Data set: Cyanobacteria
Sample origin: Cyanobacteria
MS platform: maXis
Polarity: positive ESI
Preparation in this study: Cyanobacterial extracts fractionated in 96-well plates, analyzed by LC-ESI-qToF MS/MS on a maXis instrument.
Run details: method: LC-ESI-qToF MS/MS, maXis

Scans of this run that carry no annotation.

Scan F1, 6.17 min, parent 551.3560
155.070 <3>
287.157 <5>
287.182 <3>
302.153 <5>
340.202 <3>
407.735 <3>
425.216 <3>
465.248 <12>
466.252 <4>
551.353 <100>

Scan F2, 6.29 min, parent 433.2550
181.079 <18>
182.087 <8>
209.082 <12>
221.110 <10>
287.161 <30>
305.127 <11>
342.961 <8>
415.241 <15>
431.235 <12>
433.258 <100>

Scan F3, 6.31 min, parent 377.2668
119.094 <3>
193.080 <2>
297.123 <2>
301.138 <3>
302.146 <3>
366.869 <2>
374.841 <4>
375.249 <27>
375.736 <3>
377.265 <100>

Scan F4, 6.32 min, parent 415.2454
115.086 <25>
168.859 <21>
271.152 <34>
272.152 <31>
322.917 <20>
363.245 <21>
369.872 <21>
381.732 <25>
413.227 <100>
415.244 <85>

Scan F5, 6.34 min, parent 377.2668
119.081 <6>
135.013 <6>
135.119 <6>
291.782 <7>
301.134 <8>
302.223 <6>
346.280 <6>
356.413 <6>
375.248 <80>
377.267 <100>

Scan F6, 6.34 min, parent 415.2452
266.107 <8>
271.156 <7>
304.865 <7>
346.688 <7>
357.706 <8>
367.184 <8>
368.882 <8>
401.193 <7>
413.225 <19>
415.244 <100>

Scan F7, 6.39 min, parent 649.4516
205.084 <6>
371.218 <8>
373.234 <9>
375.250 <7>
424.905 <7>
496.816 <7>
520.811 <6>
543.291 <9>
586.323 <6>
649.448 <100>

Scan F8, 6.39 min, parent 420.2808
237.105 <30>
293.211 <24>
313.223 <28>
319.211 <29>
361.226 <24>
375.207 <36>
379.290 <24>
417.257 <100>
418.265 <63>
420.279 <81>

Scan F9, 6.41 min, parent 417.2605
277.140 <3>
290.230 <4>
329.174 <4>
369.208 <6>
371.880 <4>
399.246 <4>
400.265 <4>
403.235 <4>
415.246 <46>
417.259 <100>

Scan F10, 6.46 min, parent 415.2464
150.178 <4>
287.124 <5>
294.914 <4>
301.141 <6>
327.156 <5>
329.172 <4>
367.185 <4>
399.247 <4>
413.231 <16>
415.245 <100>

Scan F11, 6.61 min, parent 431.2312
181.085 <54>
226.949 <30>
247.132 <59>
249.110 <25>
253.101 <33>
287.160 <31>
301.178 <28>
415.245 <19>
429.319 <100>
429.378 <22>

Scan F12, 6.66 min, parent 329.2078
162.890 <4>
227.892 <7>
265.915 <4>
268.270 <4>
281.311 <4>
284.216 <4>
287.158 <8>
327.191 <5>
327.228 <17>
329.208 <100>

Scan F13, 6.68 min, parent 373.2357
140.071 <8>
239.126 <9>
246.070 <7>
305.157 <8>
315.200 <11>
333.205 <12>
349.000 <7>
350.910 <8>
371.219 <50>
373.234 <100>

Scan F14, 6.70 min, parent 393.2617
191.100 <46>
251.135 <17>
263.154 <11>
293.176 <11>
333.211 <22>
351.216 <16>
359.259 <16>
375.251 <14>
391.236 <22>
393.261 <100>

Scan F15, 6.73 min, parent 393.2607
191.108 <10>
235.171 <12>
264.160 <11>
293.178 <14>
305.173 <38>
306.177 <12>
315.193 <12>
375.250 <18>
391.246 <11>
393.262 <100>

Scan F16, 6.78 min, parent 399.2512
261.134 <25>
263.129 <31>
268.170 <24>
301.155 <25>
351.396 <33>
358.197 <24>
360.249 <27>
366.204 <27>
397.241 <92>
399.250 <100>

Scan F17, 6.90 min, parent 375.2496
161.102 <3>
195.124 <3>
209.158 <3>
217.991 <3>
263.130 <5>
297.189 <4>
304.183 <3>
373.030 <3>
373.235 <30>
375.249 <100>

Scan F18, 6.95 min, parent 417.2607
228.154 <4>
233.112 <9>
287.121 <7>
288.166 <5>
329.170 <7>
373.202 <6>
399.254 <8>
415.044 <5>
415.245 <70>
417.260 <100>

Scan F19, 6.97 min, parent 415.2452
158.115 <6>
166.135 <7>
193.087 <8>
233.113 <16>
287.127 <11>
345.663 <6>
354.979 <6>
413.189 <8>
413.230 <11>
415.245 <100>

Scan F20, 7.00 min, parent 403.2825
201.125 <8>
315.123 <8>
315.151 <7>
319.889 <9>
365.781 <8>
366.246 <7>
372.665 <7>
380.330 <9>
401.264 <16>
403.283 <100>

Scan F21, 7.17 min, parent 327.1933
133.065 <6>
207.124 <5>
245.832 <5>
255.172 <5>
267.195 <5>
285.274 <12>
311.222 <6>
325.167 <7>
325.213 <6>
327.192 <100>

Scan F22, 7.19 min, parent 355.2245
147.991 <5>
220.020 <5>
244.095 <5>
288.925 <6>
290.153 <5>
299.206 <5>
306.003 <5>
307.156 <5>
327.844 <5>
355.223 <100>

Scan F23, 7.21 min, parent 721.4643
245.154 <9>
246.161 <7>
263.159 <6>
327.192 <23>
328.197 <14>
356.232 <6>
371.212 <8>
373.234 <100>
374.241 <26>
375.241 <8>

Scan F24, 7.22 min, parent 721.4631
205.121 <6>
245.149 <10>
246.157 <12>
327.191 <10>
328.199 <8>
331.188 <4>
355.222 <5>
371.216 <6>
373.235 <100>
374.235 <26>

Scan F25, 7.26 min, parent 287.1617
175.113 <8>
184.959 <9>
211.149 <11>
219.893 <8>
220.924 <8>
228.078 <10>
229.157 <11>
263.939 <9>
268.300 <8>
287.160 <100>

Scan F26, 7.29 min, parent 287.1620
68.903 <25>
113.060 <19>
163.128 <23>
229.176 <23>
247.135 <21>
267.084 <23>
269.114 <21>
269.997 <24>
285.186 <19>
287.161 <100>

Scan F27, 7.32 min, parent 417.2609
133.088 <6>
201.099 <6>
241.103 <6>
271.976 <6>
309.115 <6>
329.141 <8>
337.141 <7>
350.878 <6>
370.175 <6>
417.262 <100>

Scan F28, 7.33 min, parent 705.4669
287.164 <4>
313.183 <4>
327.184 <3>
352.164 <3>
355.223 <100>
356.226 <31>
357.233 <10>
371.215 <3>
373.232 <11>
374.235 <5>

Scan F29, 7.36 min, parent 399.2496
163.116 <8>
167.162 <13>
239.967 <9>
242.744 <10>
263.138 <9>
283.063 <8>
340.203 <10>
340.846 <8>
397.232 <24>
399.250 <100>

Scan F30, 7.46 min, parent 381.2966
121.035 <3>
165.089 <3>
169.028 <2>
255.086 <2>
313.234 <2>
319.221 <2>
333.878 <3>
379.225 <2>
379.282 <6>
381.297 <100>
